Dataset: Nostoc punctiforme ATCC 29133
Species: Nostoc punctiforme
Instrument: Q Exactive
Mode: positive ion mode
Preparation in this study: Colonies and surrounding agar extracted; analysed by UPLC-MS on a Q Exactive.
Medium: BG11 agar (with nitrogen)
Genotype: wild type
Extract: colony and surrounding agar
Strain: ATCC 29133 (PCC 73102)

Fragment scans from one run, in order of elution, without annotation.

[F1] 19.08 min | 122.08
81.045	5
82.053	100
83.061	3
95.061	3
104.071	3
122.081	3

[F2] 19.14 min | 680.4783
57.071	6
383.139	13
384.143	3
439.202	51
440.205	13
495.265	100
496.268	34
551.327	11
552.331	4

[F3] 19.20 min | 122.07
81.045	8
82.053	100
83.061	4
95.061	3
104.071	3
122.071	20

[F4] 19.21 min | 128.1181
59.061	41
60.045	13
68.050	11
70.066	60
83.061	14
84.081	13
85.040	30
85.076	59
87.056	29
109.076	13
111.092	100
126.066	18
126.102	23
128.118	19

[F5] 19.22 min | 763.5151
59.061	42
60.045	11
101.071	100
102.074	3
167.143	3

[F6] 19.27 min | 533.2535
73.029	4
471.254	3
486.202	3
487.255	4
500.219	13
501.224	5
505.260	8
506.267	3
515.243	100
516.246	42
517.251	3
518.228	3
533.253	16

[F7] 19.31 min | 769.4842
120.966	20
195.062	31
243.135	100
244.139	14
265.104	9
273.182	20
281.135	15
311.197	13
329.208	53
330.212	10
369.239	39
445.255	41
446.258	9
501.281	24

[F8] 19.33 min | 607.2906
434.245	4
447.216	6
459.217	4
460.224	10
461.231	13
462.235	4
489.264	3
517.258	3
519.237	5
533.253	100
534.257	43
535.268	58
536.272	22
607.290	74

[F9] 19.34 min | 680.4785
57.071	6
327.075	2
383.140	14
384.144	3
439.202	51
440.206	15
495.264	100
496.268	34
551.328	11
552.331	4

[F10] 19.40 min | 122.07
56.050	2
81.045	5
82.053	100
83.061	3
95.061	3
104.071	4
122.071	19

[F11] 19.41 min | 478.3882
60.045	54
67.055	6
79.055	4
81.070	9
88.040	18
93.070	7
95.086	9
106.050	100
107.053	3
107.086	4
109.101	5
121.101	6
135.117	4
299.061	5

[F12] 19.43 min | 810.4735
146.981	12
327.140	21
345.151	8
437.302	7
476.224	50
477.227	11
487.374	9
551.333	100
552.336	34
568.360	6
598.369	6
624.348	12
778.448	63
779.451	34

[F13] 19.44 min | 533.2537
471.253	4
486.203	3
487.255	4
500.219	14
501.224	6
505.261	9
506.266	3
515.243	100
516.246	41
517.251	3
518.229	3
533.254	15

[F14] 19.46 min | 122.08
81.045	6
82.053	100
83.061	4
95.061	3
104.071	3
122.081	3

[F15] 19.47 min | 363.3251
55.055	9
67.055	71
69.070	22
81.070	100
82.074	7
83.086	19
93.070	7
95.086	95
96.089	8
97.101	12
109.101	77
123.117	35
135.117	7
137.132	13

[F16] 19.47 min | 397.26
97.101	2
106.050	2
395.312	100
397.255	95

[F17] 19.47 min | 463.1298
57.071	6
73.047	11
91.058	33
167.055	19
223.063	41
224.064	8
225.042	86
226.043	14
227.021	10
283.029	6
285.009	17
299.061	100
300.061	28
301.059	7

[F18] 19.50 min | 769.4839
120.966	13
195.062	33
243.135	100
244.139	15
273.182	21
281.135	18
311.198	12
329.208	56
330.212	11
369.239	37
445.255	45
446.258	11
501.281	29
511.339	10

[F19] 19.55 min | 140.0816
56.050	22
58.029	51
59.061	13
70.066	11
95.061	18
97.076	24
98.048	19
98.072	100
99.056	56
99.092	14
100.076	98
122.071	48
138.102	45
140.081	88

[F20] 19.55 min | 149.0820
67.030	91
68.050	17
81.045	10
104.071	12
107.061	20
108.056	14
108.068	42
109.076	24
110.072	17
110.084	14
111.079	15
122.071	33
123.964	14
149.082	100

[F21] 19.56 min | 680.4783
57.071	5
327.074	2
383.139	12
384.143	3
439.202	54
440.205	14
495.264	100
496.268	32
551.327	12
552.330	4

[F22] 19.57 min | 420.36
95.086	3
105.070	3
109.065	6
109.101	3
119.086	3
149.023	100
150.026	11
165.127	25
166.130	3
363.289	3
373.346	5
401.340	12
402.342	8
420.357	10

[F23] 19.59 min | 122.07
81.045	5
82.053	100
83.061	3
95.061	2
104.071	2
122.071	14

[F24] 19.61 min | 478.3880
60.045	52
67.055	6
69.070	3
81.070	9
88.040	17
93.070	5
95.086	9
106.050	100
107.086	5
109.101	6
121.101	5
123.117	3
135.116	4
149.132	3

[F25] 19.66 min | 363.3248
55.055	7
67.055	68
69.071	18
81.070	97
83.086	16
93.070	5
95.086	100
96.089	8
97.101	13
107.086	5
109.101	70
121.101	6
123.117	36
137.132	9

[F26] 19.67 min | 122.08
81.045	5
82.053	100
83.061	3
95.061	3
104.071	3
122.081	3

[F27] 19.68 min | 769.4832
120.966	12
195.062	31
243.135	100
244.139	14
273.182	19
281.135	17
311.197	12
329.208	57
330.211	11
369.239	41
445.255	42
446.259	11
501.280	28
511.338	10

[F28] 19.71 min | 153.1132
70.066	33
83.061	20
89.060	19
95.061	30
109.076	38
110.071	83
111.080	29
111.092	54
112.051	30
112.087	100
124.087	26
136.087	34
151.097	36
153.113	89

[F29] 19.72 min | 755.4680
195.062	20
243.135	100
244.138	14
251.088	12
267.120	24
273.182	14
315.192	14
369.239	36
433.234	17
445.255	23
469.255	15
487.265	39
488.269	11
517.312	8

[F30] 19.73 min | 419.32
95.086	4
105.070	3
109.065	5
109.101	2
119.085	4
133.101	3
149.023	100
150.026	8
165.127	23
166.131	2
363.288	3
373.346	6
401.340	15
402.343	5

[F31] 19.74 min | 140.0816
56.050	22
58.029	57
58.066	9
59.061	16
95.061	21
97.076	25
98.048	23
98.072	100
99.056	59
99.092	13
100.076	89
122.071	49
138.102	40
140.081	83

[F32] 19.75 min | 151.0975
67.030	49
68.050	26
69.045	26
83.061	19
89.060	46
108.068	20
109.076	53
110.071	100
111.079	56
111.091	18
124.087	37
134.071	21
149.082	38
151.098	88

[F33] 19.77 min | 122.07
81.045	5
82.053	100
83.061	3
95.061	2
104.071	2
122.071	16

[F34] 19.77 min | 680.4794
57.071	6
81.070	3
95.086	3
109.065	9
119.086	3
121.101	3
383.139	13
384.144	3
439.202	53
440.205	16
495.264	100
496.268	34
551.328	12
552.330	5

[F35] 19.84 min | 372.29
81.070	24
83.086	10
95.086	30
97.101	13
105.070	15
106.050	9
109.101	16
119.086	12
121.101	10
129.054	14
131.085	9
133.101	11
147.065	10
372.290	100

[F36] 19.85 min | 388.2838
67.055	73
79.055	93
81.070	100
84.081	56
89.060	80
91.055	71
93.070	88
94.066	67
95.086	91
105.070	73
107.086	82
119.086	65
121.101	53
131.085	44

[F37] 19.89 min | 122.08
56.050	2
81.045	6
82.053	100
83.061	4
95.061	3
104.071	4
122.081	4

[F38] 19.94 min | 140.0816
56.050	16
58.029	42
59.061	13
95.061	13
97.076	23
98.048	16
98.072	100
99.056	50
99.092	13
100.076	71
122.071	43
123.092	9
138.102	40
140.081	70

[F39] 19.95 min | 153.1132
70.066	32
72.045	19
89.060	17
95.061	28
109.076	30
110.071	73
111.080	29
111.092	47
112.051	27
112.087	100
124.087	21
136.087	33
151.098	25
153.113	74

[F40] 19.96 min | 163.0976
54.035	35
60.045	19
81.045	54
82.053	83
83.024	14
83.061	35
105.070	45
120.081	100
121.084	14
122.071	70
123.079	75
124.087	40
148.087	32
163.097	87

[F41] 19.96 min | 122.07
81.045	3
82.053	100
83.061	3
104.071	2
122.071	12

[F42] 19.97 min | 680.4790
57.071	6
81.070	2
95.086	3
107.086	2
109.065	7
119.086	2
383.139	13
384.143	3
439.202	52
440.205	12
495.264	100
496.268	33
551.327	12
552.330	5

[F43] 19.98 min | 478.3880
60.045	52
67.055	7
79.055	3
81.070	9
83.086	3
88.040	17
88.076	6
93.070	5
95.086	9
106.050	100
107.086	4
109.101	5
121.101	6
135.117	4

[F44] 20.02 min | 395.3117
57.071	19
58.074	5
71.086	22
72.089	9
149.023	100
150.026	98
151.028	63
152.031	9
167.033	3
168.037	3
169.039	3
395.312	8

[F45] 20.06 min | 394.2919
57.071	13
58.074	3
71.086	15
72.089	4
149.023	100
150.026	61
151.028	12
167.034	3

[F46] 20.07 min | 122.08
81.045	4
82.053	100
83.061	3
95.061	2

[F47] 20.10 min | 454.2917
106.050	2
126.037	3
171.005	34
172.008	3
189.015	57
190.019	4
301.140	100
302.143	19
413.265	86
414.268	28
436.320	2

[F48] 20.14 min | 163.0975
54.035	28
60.045	18
81.045	50
82.053	73
83.061	36
105.070	36
120.081	100
121.084	11
122.071	54
123.079	60
124.087	42
136.087	9
148.086	27
163.097	82

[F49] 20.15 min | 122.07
81.045	4
82.053	100
83.061	3
104.071	4
122.071	11

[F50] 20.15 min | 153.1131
69.045	19
70.066	36
72.045	25
95.061	32
109.076	32
110.071	81
111.080	27
111.092	52
112.051	25
112.087	100
124.087	23
136.087	37
151.097	30
153.113	87

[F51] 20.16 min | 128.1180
59.061	44
60.045	12
68.050	10
70.066	55
83.061	12
84.081	16
85.040	33
85.076	56
87.056	27
109.076	12
111.092	100
126.066	14
126.102	23
128.118	21

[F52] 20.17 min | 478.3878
57.071	5
60.045	48
67.055	6
81.070	10
88.040	17
88.076	8
93.070	5
95.086	10
104.107	4
106.050	100
109.101	6
121.101	5
376.320	6
394.330	6

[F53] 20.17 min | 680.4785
57.071	6
81.070	2
95.086	2
327.077	2
383.140	14
384.143	3
439.202	54
440.205	14
495.264	100
496.268	35
497.271	2
551.328	12
552.331	5

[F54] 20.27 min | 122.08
81.045	5
82.053	100
83.061	3
95.061	2
104.071	2
122.081	3

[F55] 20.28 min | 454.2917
60.045	4
95.086	3
106.050	6
171.005	37
172.009	3
189.016	57
190.019	6
301.140	100
302.143	19
406.403	10
407.407	5
413.265	96
414.269	27
436.320	4

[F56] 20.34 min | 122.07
81.045	5
82.053	100
83.061	3
95.061	2
104.071	2
122.071	12

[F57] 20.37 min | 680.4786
57.071	6
81.070	2
383.140	12
439.202	52
440.206	15
495.265	100
496.268	32
551.327	11
552.331	4

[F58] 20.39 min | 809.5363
251.125	7
269.135	68
295.115	10
297.130	9
327.140	51
328.143	9
345.151	100
346.155	11
373.145	21
477.280	14
487.374	63
488.378	22
733.519	17
734.525	9

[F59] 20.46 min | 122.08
81.045	6
82.053	100
83.061	4
95.061	3
104.071	3
122.081	3

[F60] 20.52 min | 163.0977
54.035	36
60.045	20
81.045	63
82.053	88
83.025	14
83.061	34
105.070	50
120.081	100
122.071	67
123.079	71
124.087	39
136.087	15
148.087	26
163.097	94

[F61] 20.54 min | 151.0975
67.030	48
68.050	24
69.045	25
83.061	21
89.060	46
108.068	19
109.076	59
110.072	96
111.079	63
111.091	20
124.087	34
134.071	23
149.082	43
151.097	100

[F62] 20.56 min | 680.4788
57.071	6
81.070	2
95.086	2
327.076	2
383.140	13
384.143	3
439.202	53
440.205	13
495.265	100
496.268	33
497.271	2
551.327	11
552.330	5

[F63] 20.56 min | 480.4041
60.045	49
67.055	8
69.070	18
81.070	11
88.040	16
95.086	11
104.107	20
106.050	100
107.054	4
109.101	5
115.112	11
184.073	5
315.156	5
441.296	11

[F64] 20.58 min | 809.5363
251.124	10
269.135	71
277.104	10
295.114	10
327.141	59
328.144	8
345.151	100
346.154	17
373.146	24
477.281	14
487.375	75
488.378	22
733.521	23
734.520	10

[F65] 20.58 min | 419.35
109.065	7
149.023	100
150.026	8
165.127	10
167.034	2
363.288	4
401.340	5
419.355	23

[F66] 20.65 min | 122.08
81.045	3
82.053	100
83.061	3

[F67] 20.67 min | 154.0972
70.066	27
72.045	20
72.081	18
95.061	36
109.076	27
110.072	56
111.092	50
112.051	28
112.087	100
114.103	25
136.087	32
152.082	26
152.118	30
154.097	34

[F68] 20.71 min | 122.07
81.045	5
82.053	100
83.061	4
95.061	3
122.071	14

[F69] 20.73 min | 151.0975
67.030	52
68.050	31
69.045	24
83.061	23
89.060	48
109.076	64
110.072	98
110.084	19
111.079	68
111.092	26
124.087	39
134.071	26
149.081	34
151.097	100

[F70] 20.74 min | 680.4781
57.071	6
327.075	2
383.139	12
384.143	3
439.202	49
440.206	14
495.265	100
496.268	32
551.327	11
552.330	5

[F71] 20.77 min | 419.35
109.065	3
149.023	100
150.026	9
165.127	12
167.033	2
401.341	2
419.356	12

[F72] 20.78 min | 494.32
104.107	5
402.372	7
418.368	5
430.367	92
431.370	30
446.300	15
447.302	5
448.377	15
449.382	4
464.310	100
465.313	33
476.310	6
477.311	2
494.320	90

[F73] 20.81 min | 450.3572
60.045	51
67.055	6
79.055	3
81.070	9
88.040	17
93.070	5
95.086	9
106.050	100
107.053	3
107.086	4
109.101	5
121.101	5
135.117	4
149.132	3

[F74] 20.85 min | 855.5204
251.125	11
269.135	23
277.104	27
295.115	7
327.141	100
328.144	14
345.151	35
346.155	5
355.135	11
373.146	10
533.359	42
534.362	15
535.286	5
837.510	5

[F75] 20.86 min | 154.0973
70.066	35
72.081	19
85.076	18
95.061	43
109.076	36
110.071	45
111.092	48
112.051	22
112.087	100
114.103	21
136.087	40
152.081	37
152.118	38
154.097	47

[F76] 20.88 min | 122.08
81.045	5
82.053	100
83.061	4
95.061	3
104.071	2

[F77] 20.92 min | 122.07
81.045	4
82.053	100
83.061	4
95.061	2
122.071	14

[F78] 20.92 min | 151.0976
67.030	33
68.050	24
69.045	29
89.060	46
109.076	67
110.071	91
110.084	20
111.067	25
111.079	51
111.092	20
124.087	35
134.071	47
149.081	42
151.098	100

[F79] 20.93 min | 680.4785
57.071	6
327.076	2
383.140	12
384.143	3
439.202	52
440.206	15
495.265	100
496.268	33
551.327	12
552.330	5

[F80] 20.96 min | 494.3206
62.982	85
104.107	3
402.373	3
406.304	2
420.321	3
430.367	18
431.370	6
446.299	24
447.303	7
464.310	100
465.313	32
476.308	7
477.313	3
494.321	28

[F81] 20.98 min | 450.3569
60.045	50
67.055	7
69.070	2
79.055	3
81.070	8
88.040	17
93.070	7
95.086	9
106.050	100
107.053	3
107.086	5
109.101	5
121.101	7
135.116	4

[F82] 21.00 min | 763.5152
59.061	43
60.045	11
101.071	100
102.075	3
167.979	6
185.990	2
441.237	3

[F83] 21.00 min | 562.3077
62.982	39
95.086	2
432.319	3
446.299	17
447.301	5
464.310	100
465.313	31
466.318	2
476.310	7
494.320	83
495.324	28

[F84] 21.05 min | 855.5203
167.979	13
194.078	10
251.125	11
269.135	25
277.104	26
292.055	7
327.140	100
328.144	14
345.151	34
355.135	12
373.146	10
441.236	9
533.359	44
534.362	17

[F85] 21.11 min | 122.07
81.045	4
82.053	100
83.061	5
95.061	3
104.071	4
122.072	16

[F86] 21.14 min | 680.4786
57.071	6
95.086	2
327.077	2
383.140	13
384.143	3
439.202	52
440.205	15
495.265	100
496.268	34
497.273	2
551.328	12
552.330	4

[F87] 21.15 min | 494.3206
62.982	76
104.107	5
420.320	2
432.321	2
446.299	19
447.303	7
464.310	100
465.313	31
466.320	4
476.308	6
477.313	2
494.320	25

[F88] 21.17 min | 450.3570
60.045	51
67.055	6
69.070	3
79.055	3
81.070	8
88.040	16
93.070	7
95.086	9
106.050	100
107.053	3
107.086	5
109.101	5
121.101	6
135.117	3

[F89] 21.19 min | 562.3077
62.982	40
104.107	2
432.321	3
446.300	16
447.302	6
464.310	100
465.313	32
466.322	5
476.311	6
477.314	3
494.320	79
495.324	29
496.333	5
503.284	4

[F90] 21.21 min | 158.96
59.061	4
72.045	2
87.056	5
90.977	100
99.056	3
100.076	3
116.076	5
117.066	2
157.084	5

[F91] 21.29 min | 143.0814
59.061	19
60.045	8
84.045	9
85.040	37
100.076	13
100.086	2
101.071	100
102.067	3
102.075	5
121.966	12
141.072	2
143.081	8
